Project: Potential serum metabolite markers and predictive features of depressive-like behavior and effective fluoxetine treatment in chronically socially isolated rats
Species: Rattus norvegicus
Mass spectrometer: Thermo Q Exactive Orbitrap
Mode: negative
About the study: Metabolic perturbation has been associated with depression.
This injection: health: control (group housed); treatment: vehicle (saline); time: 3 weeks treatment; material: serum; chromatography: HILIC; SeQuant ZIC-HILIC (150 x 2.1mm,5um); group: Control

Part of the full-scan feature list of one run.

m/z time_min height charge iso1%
290.1720 17.13 1.9e4 - -
324.0922 17.13 1.7e4 - -
148.9810 17.13 1.7e4 - -
187.0086 17.13 1.5e4 - -
204.0485 17.13 9.9e3 - -
61.9882 17.19 3.5e5 - -
202.1203 17.19 1.4e5 - -
185.0130 17.19 3.8e4 - -
128.0542 17.19 9.3e3 - -
75.0089 17.30 3.9e5 1 3
277.0126 17.30 1.4e5 - -
233.1507 17.30 1.2e5 - -
71.0139 17.30 9.5e4 - -
89.0476 17.30 6.6e4 - -
363.0969 17.30 4.3e4 - -
318.0157 17.30 4.0e4 - -
199.0705 17.30 3.8e4 - -
266.9837 17.30 3.1e4 - -
132.0870 17.30 3.0e4 - -
216.0604 17.30 2.6e4 - -
345.0001 17.30 1.7e4 - -
129.0319 17.30 1.4e4 - -
321.0388 17.30 1.4e4 - -
431.0844 17.30 1.3e4 - -
256.9552 17.30 1.2e4 - -
189.0419 17.30 1.2e4 - -
157.0127 17.35 2.5e5 - -
186.0463 17.35 1.5e4 - -
332.1463 17.35 1.5e4 - -
171.9873 17.35 1.4e4 - -
199.0230 17.35 9.2e3 - -
201.0387 17.41 2.0e5 - -
146.9841 17.41 5.6e4 - -
89.0338 17.41 4.3e4 - -
89.0156 17.41 3.7e4 - -
220.0079 17.41 1.3e4 - -
205.0359 17.41 1.2e4 - -
267.0720 17.41 9.8e3 - -
174.0028 17.46 2.9e5 - -
292.9865 17.46 1.7e4 - -
177.0128 17.46 1.2e4 - -
342.9569 17.46 9.4e3 - -
211.0841 17.51 1.8e4 - -
103.0411 17.57 5.3e5 - -
215.0334 17.57 4.0e4 - -
112.9910 17.57 1.9e4 - -
77.0156 17.57 1.2e4 - -
303.2328 17.57 8.6e3 - -
89.0335 17.62 4.3e4 - -
180.8795 17.62 1.1e4 - -
89.0019 17.68 5.6e4 - -
96.9704 17.68 4.6e4 - -
340.9600 17.68 1.0e4 - -
71.0139 17.73 9.3e4 - -
161.0941 17.73 7.8e4 - -
175.0062 17.73 1.2e4 - -
103.0411 17.79 5.1e5 - -
73.9707 17.79 9.2e4 - -
89.0303 17.79 5.6e4 - -
61.9882 17.84 5.1e5 - -
126.9371 17.84 4.5e5 - -
235.9264 17.84 8.6e4 - -
112.9829 17.84 1.4e4 - -
217.0302 17.84 1.3e4 - -
207.9318 17.84 1.2e4 - -
94.0395 17.84 9.6e3 - -
186.9236 17.84 9.5e3 - -
77.0155 17.90 1.1e4 - -
121.9144 17.90 9.3e3 - -
119.0263 17.90 8.3e3 - -
172.0988 17.90 8.3e3 - -
293.1353 17.95 3.7e4 - -
252.1023 17.95 1.8e4 - -
326.9031 17.95 1.4e4 - -
118.9054 18.06 2.3e5 - -
242.0520 18.06 3.2e4 - -
78.9594 18.06 9.0e3 - -
308.9963 18.06 8.4e3 - -
103.0411 18.12 4.9e5 - -
75.0090 18.12 3.7e5 - -
128.9342 18.12 3.1e5 - -
89.0223 18.12 2.6e5 - -
187.1096 18.12 8.7e4 - -
120.9024 18.12 8.0e4 - -
375.1385 18.12 6.8e4 - -
89.0477 18.12 6.3e4 - -
230.1262 18.12 4.2e4 - -
315.1653 18.12 3.9e4 - -
213.9111 18.12 2.2e4 - -
419.1646 18.12 1.5e4 - -
95.0257 18.12 1.3e4 - -
127.0033 18.12 8.7e3 - -
61.9883 18.17 4.9e5 - -
116.9084 18.17 2.3e5 - -
86.0002 18.17 1.3e5 - -
145.0518 18.17 5.1e4 - -
443.1258 18.17 2.1e4 - -
73.0296 18.17 2.0e4 - -
77.0157 18.17 1.6e4 - -
146.0259 18.17 9.9e3 - -
247.8716 18.28 9.7e3 - -
91.0293 18.34 2.2e5 - -
324.9238 18.34 1.6e4 - -
233.1549 18.34 9.1e3 - -
274.1522 18.39 1.1e4 - -
173.1190 18.45 1.0e4 - -
61.9883 18.56 4.4e5 - -
126.9371 18.61 4.7e5 - -
89.0029 18.61 6.8e4 - -
112.9911 18.61 1.7e4 - -
178.8161 18.61 9.6e3 - -
165.9068 18.61 8.2e3 - -
112.9829 18.67 1.6e4 - -
77.0153 18.67 1.5e4 - -
112.9838 18.67 1.2e4 - -
80.9172 18.67 9.4e3 - -
129.9608 18.67 8.9e3 - -
118.9053 18.73 2.2e5 - -
89.0348 18.73 4.7e4 - -
160.8430 18.78 4.3e5 - -
128.9343 18.78 3.0e5 - -
155.8752 18.78 1.8e5 - -
136.8643 18.78 1.7e5 - -
316.9477 18.78 2.3e4 - -
135.0771 18.78 1.9e4 - -
168.8371 18.78 1.3e4 - -
306.9190 18.78 1.1e4 - -
89.0331 18.84 2.9e4 - -
136.0415 18.84 1.6e4 - -
77.0155 18.84 1.2e4 - -
101.9820 18.84 8.9e3 - -
116.9084 18.89 2.7e5 - -
170.9452 18.89 1.0e4 - -
224.0781 18.89 9.4e3 - -
169.0879 18.89 8.9e3 - -
214.8805 18.89 8.4e3 - -
101.0254 18.95 3.0e5 - -
129.0206 18.95 3.3e4 - -
82.9464 18.95 2.3e4 - -
300.9627 18.95 1.3e4 - -
123.0294 18.95 1.3e4 - -
337.0129 18.95 1.1e4 - -
89.0473 19.00 6.6e4 - -
89.0359 19.00 2.1e4 - -
368.9500 19.00 1.1e4 - -
103.0411 19.06 5.1e5 - -
129.0570 19.06 3.1e5 - -
126.9372 19.12 5.2e5 - -
128.9343 19.12 3.7e5 - -
118.9054 19.12 2.3e5 - -
232.9756 19.12 2.5e4 - -
243.9680 19.12 2.1e4 - -
238.9498 19.12 1.7e4 - -
315.2038 19.12 1.4e4 - -
238.9320 19.12 1.3e4 - -
273.1569 19.12 1.1e4 - -
240.9468 19.12 1.1e4 - -
101.0254 19.17 2.9e5 - -
186.9546 19.17 8.4e3 - -
75.0090 19.23 3.4e5 - -
160.9230 19.23 2.9e4 - -
89.0338 19.28 4.1e4 - -
580.2790 19.28 9.7e3 - -
346.9683 19.28 9.2e3 - -
126.9372 19.34 5.1e5 - -
302.9419 19.34 1.2e4 - -
123.0213 19.34 8.7e3 - -
452.9225 19.34 8.6e3 - -
129.0570 19.39 3.1e5 - -
91.0292 19.39 1.9e5 - -
89.0475 19.39 6.8e4 - -
89.0192 19.39 4.6e4 - -
360.9740 19.39 8.8e3 - -
278.9807 19.39 8.5e3 - -
92.9285 19.45 3.7e4 - -
77.0156 19.45 1.0e4 - -
75.0089 19.50 3.8e5 - -
203.9372 19.50 2.9e4 - -
89.0361 19.50 1.8e4 - -
91.0293 19.56 2.1e5 - -
89.0468 19.56 4.8e4 - -
368.9501 19.56 9.9e3 - -
143.0724 19.61 2.3e4 - -
77.0156 19.61 1.6e4 - -
269.0253 19.61 1.0e4 - -
245.8747 19.67 8.5e3 - -
126.9372 19.72 5.1e5 1 3
118.9054 19.72 2.6e5 - -
115.0413 19.72 9.0e4 - -
120.9025 19.72 8.7e4 - -
89.0025 19.72 7.1e4 - -
115.0221 19.72 1.8e4 - -
128.0543 19.72 1.3e4 - -
116.9084 19.78 2.6e5 - -
101.0254 19.78 2.3e5 - -
73.9707 19.78 8.1e4 - -
127.0413 19.78 1.6e4 - -
384.9349 19.78 1.2e4 - -
122.8996 19.78 1.1e4 - -
89.0158 19.89 4.7e4 - -
